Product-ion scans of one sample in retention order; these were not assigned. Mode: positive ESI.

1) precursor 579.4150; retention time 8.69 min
83.923 3
138.100 3
239.245 3
240.239 3
250.076 4
254.151 4
301.213 100
302.214 18
303.151 3
303.218 6
311.165 3
327.771 4
334.089 4
347.136 3
352.193 3
382.240 3
438.770 3
477.268 6
533.320 3
544.333 3
576.351 7
577.354 4

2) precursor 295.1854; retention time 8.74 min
103.077 16
109.099 8
109.114 9
137.133 6
139.147 10
149.137 7
158.967 10
160.126 6
162.904 7
163.062 7
173.162 10
211.147 8
221.226 7
226.952 15
239.236 29
257.125 7
257.245 100
261.091 7
275.261 36
293.172 8
293.236 10

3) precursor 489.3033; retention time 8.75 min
185.930 31
201.086 33
242.152 30
252.912 36
279.269 40
288.918 28
290.995 31
296.195 33
317.210 28
319.127 31
329.682 30
335.207 52
344.194 28
356.233 28
357.278 29
406.288 29
423.228 28
463.814 38
484.088 31
487.175 30
487.302 100
487.345 57

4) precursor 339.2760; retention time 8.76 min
214.226 30
257.248 52
258.256 26
276.780 29
277.227 27
285.228 52
286.222 24
292.117 28
294.231 100
294.735 30
295.195 74
297.199 24
301.209 48
303.234 71
303.733 34
305.233 33
307.305 25
313.202 45
318.204 27
331.222 41
332.219 28
337.261 51

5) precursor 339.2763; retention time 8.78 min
105.013 16
257.245 69
275.259 28
276.217 26
285.232 28
285.732 16
294.231 67
295.195 53
295.239 18
296.200 19
296.727 25
301.145 17
301.210 34
303.237 100
303.736 28
312.243 29
313.204 92
314.206 27
329.658 16
331.212 71
337.100 25
337.313 24

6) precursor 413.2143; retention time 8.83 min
116.053 14
203.063 10
209.799 11
237.161 10
258.138 10
263.861 12
295.171 10
301.212 100
302.218 29
304.253 10
310.154 17
313.200 10
335.201 10
336.284 11
346.187 10
360.196 11
361.152 10
373.223 10
379.203 11
381.695 12
393.212 10
411.315 10

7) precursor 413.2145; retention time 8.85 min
97.061 13
122.059 14
135.053 14
156.139 13
199.956 12
207.755 14
268.121 14
289.846 14
301.210 100
302.213 39
303.207 16
326.101 13
352.050 14
352.271 13
357.139 14
366.325 13
371.163 20
388.776 13
392.169 15
410.426 13
410.724 15
411.288 15

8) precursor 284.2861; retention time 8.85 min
97.067 70
114.090 89
121.102 100
126.100 85
127.146 72
135.121 85
136.122 91
138.098 87
143.100 72
155.106 81
177.175 94
218.906 81
220.207 78
233.039 74
247.285 91
249.084 85
251.212 78
265.256 70
267.201 98
279.901 87
282.210 68
282.276 70

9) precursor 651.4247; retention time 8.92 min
138.032 49
194.076 47
223.132 50
233.122 58
237.072 52
253.102 47
263.126 63
316.895 54
335.146 49
362.922 54
405.230 50
419.240 52
421.293 52
423.269 52
476.350 93
507.334 48
533.338 57
549.336 100
550.337 71
648.397 74
648.437 58
649.409 58

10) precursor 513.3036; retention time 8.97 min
158.084 27
169.124 30
177.110 30
184.887 29
211.164 28
257.249 28
275.254 27
277.201 32
321.189 31
353.130 33
376.873 26
423.109 27
443.521 26
453.295 100
455.312 31
458.868 27
492.345 31
494.330 27
507.329 33
510.301 26
511.337 31
511.364 40

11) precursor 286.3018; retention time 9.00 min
97.104 3
113.095 4
126.899 3
135.118 4
151.110 3
153.130 5
165.075 4
205.227 4
206.094 4
209.191 4
215.089 3
217.112 6
218.203 3
219.097 3
220.930 3
241.208 3
251.275 3
257.259 4
263.033 3
275.265 3
283.752 3
284.295 100

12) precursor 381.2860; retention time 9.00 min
101.003 58
109.102 77
121.028 45
127.114 45
136.091 48
182.830 45
231.138 66
243.839 51
249.144 42
265.229 64
267.220 43
295.194 100
301.215 69
322.227 50
325.123 50
331.214 95
333.250 70
334.196 59
344.973 46
350.279 60
358.204 45
379.286 67

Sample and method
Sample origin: Cyanobacteria
MS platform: maXis
Study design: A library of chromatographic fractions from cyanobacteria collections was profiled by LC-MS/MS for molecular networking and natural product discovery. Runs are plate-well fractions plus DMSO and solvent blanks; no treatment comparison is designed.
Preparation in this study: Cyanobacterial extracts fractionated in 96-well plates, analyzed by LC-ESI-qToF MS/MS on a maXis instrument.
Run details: method: LC-ESI-qToF MS/MS, maXis
Dataset: Cyanobacteria
